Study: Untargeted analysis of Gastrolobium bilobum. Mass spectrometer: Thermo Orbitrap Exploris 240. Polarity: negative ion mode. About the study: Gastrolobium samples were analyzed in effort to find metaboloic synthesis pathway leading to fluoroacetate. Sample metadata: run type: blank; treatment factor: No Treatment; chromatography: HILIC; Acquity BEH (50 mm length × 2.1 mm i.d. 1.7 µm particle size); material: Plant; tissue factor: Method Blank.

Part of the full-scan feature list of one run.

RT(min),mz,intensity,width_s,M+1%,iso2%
2.58,68.996,1.7e5,12,-,-
2.58,187.889,7.1e4,4,-,-
2.58,191.928,4.6e4,1,-,-
2.58,356.924,4.5e4,4,-,-
2.59,316.801,1.0e5,2,-,-
2.59,164.836,5.5e4,2,-,-
2.59,159.894,4.4e4,2,-,-
2.59,161.046,3.8e4,2,-,-
2.59,178.904,7.9e4,6,-,-
2.59,220.962,4.9e4,4,-,-
2.59,282.885,3.0e4,1,-,-
2.59,229.009,8.2e4,1,-,-
2.59,121.039,3.4e4,2,-,-
2.59,384.846,2.6e4,1,-,-
2.60,288.936,1.5e5,6,31,-
2.60,318.891,7.5e4,5,-,-
2.60,362.875,4.2e4,2,-,-
2.60,236.831,4.0e4,1,-,-
2.60,321.889,7.0e4,3,-,-
2.60,182.974,6.9e4,1,-,-
2.60,160.893,6.1e4,4,-,-
2.60,312.855,3.4e4,1,-,-
2.60,182.999,1.6e5,5,-,-
2.60,207.051,4.4e4,5,-,-
2.60,247.960,3.4e4,1,-,-
2.61,182.998,1.7e5,6,-,-
2.61,227.894,6.6e4,5,-,-
2.61,418.894,5.4e4,2,-,-
2.61,161.046,4.0e4,1,-,-
2.61,102.902,5.6e4,1,-,-
2.61,79.018,4.2e4,2,-,-
2.61,128.960,3.9e4,3,-,-
2.61,57.249,3.1e4,1,-,-
2.61,175.960,1.7e5,9,-,-
2.61,100.905,9.9e4,2,-,-
2.61,227.060,7.9e4,3,-,-
2.61,586.819,4.9e4,3,-,-
2.61,173.926,4.2e4,3,-,-
2.61,203.075,3.7e4,2,-,-
2.61,164.896,3.4e4,3,-,-
2.61,240.871,3.3e4,2,-,-
2.62,176.960,5.6e4,7,-,-
2.62,318.798,5.2e4,10,-,-
2.62,226.801,3.8e4,1,-,-
2.62,337.876,5.2e4,5,-,-
2.62,168.876,4.6e4,1,-,-
2.62,305.909,4.2e4,1,-,-
2.62,194.924,3.2e4,1,-,-
2.62,215.869,6.0e4,6,-,-
2.62,277.877,5.5e4,3,-,-
2.62,183.003,5.9e4,1,-,-
2.62,189.889,3.5e4,1,-,-
2.63,126.881,1.6e5,10,-,-
2.63,440.889,8.3e4,10,-,-
2.63,372.902,1.9e5,10,-,-
2.63,80.002,5.9e4,6,-,-
2.63,110.934,3.4e4,1,-,-
2.64,378.918,4.0e4,1,-,-
2.64,450.844,2.1e5,11,-,-
2.64,564.829,4.2e4,2,-,-
2.64,275.906,3.3e4,2,-,-
2.64,134.915,2.7e4,1,-,-
2.64,144.894,8.2e4,5,-,-
2.64,146.961,1.4e5,10,-,-
2.64,502.859,9.6e4,6,-,-
2.64,160.038,4.7e4,2,-,-
2.65,182.980,1.5e5,4,-,-
2.65,257.914,5.3e4,5,-,-
2.65,128.960,4.6e4,1,-,-
2.65,100.905,8.9e4,1,-,-
2.65,182.974,5.7e4,2,-,-
2.65,207.931,5.6e4,10,-,-
2.65,157.872,3.8e4,4,-,-
2.65,580.801,6.0e4,6,-,-
2.65,160.893,4.9e4,2,-,-
2.65,182.859,2.8e4,2,-,-
2.66,275.880,8.4e4,9,-,-
2.66,247.960,3.9e4,4,-,-
2.66,92.920,2.9e4,1,-,-
2.66,120.032,1.8e5,2,-,-
2.66,178.949,1.2e5,6,-,-
2.66,100.905,7.8e4,1,-,-
2.66,203.074,4.4e4,6,-,-
2.66,233.930,3.5e4,2,-,-
2.66,207.976,3.3e4,1,-,-
2.66,518.831,1.2e5,7,-,-
2.66,129.976,7.1e4,1,-,-
2.66,265.851,4.1e4,3,-,-
2.66,110.934,4.1e4,1,-,-
2.66,191.020,3.2e4,1,-,-
2.66,434.871,1.6e5,7,-,-
2.66,128.878,1.2e5,15,-,-
2.66,229.874,5.8e4,10,-,-
2.66,191.946,4.5e4,5,-,-
2.66,121.039,4.4e4,1,-,-
2.67,586.819,7.3e4,3,-,-
2.67,226.801,5.2e4,8,-,-
2.67,161.894,3.8e4,3,-,-
2.67,126.881,1.4e5,8,-,-
2.67,164.928,5.3e4,5,-,-
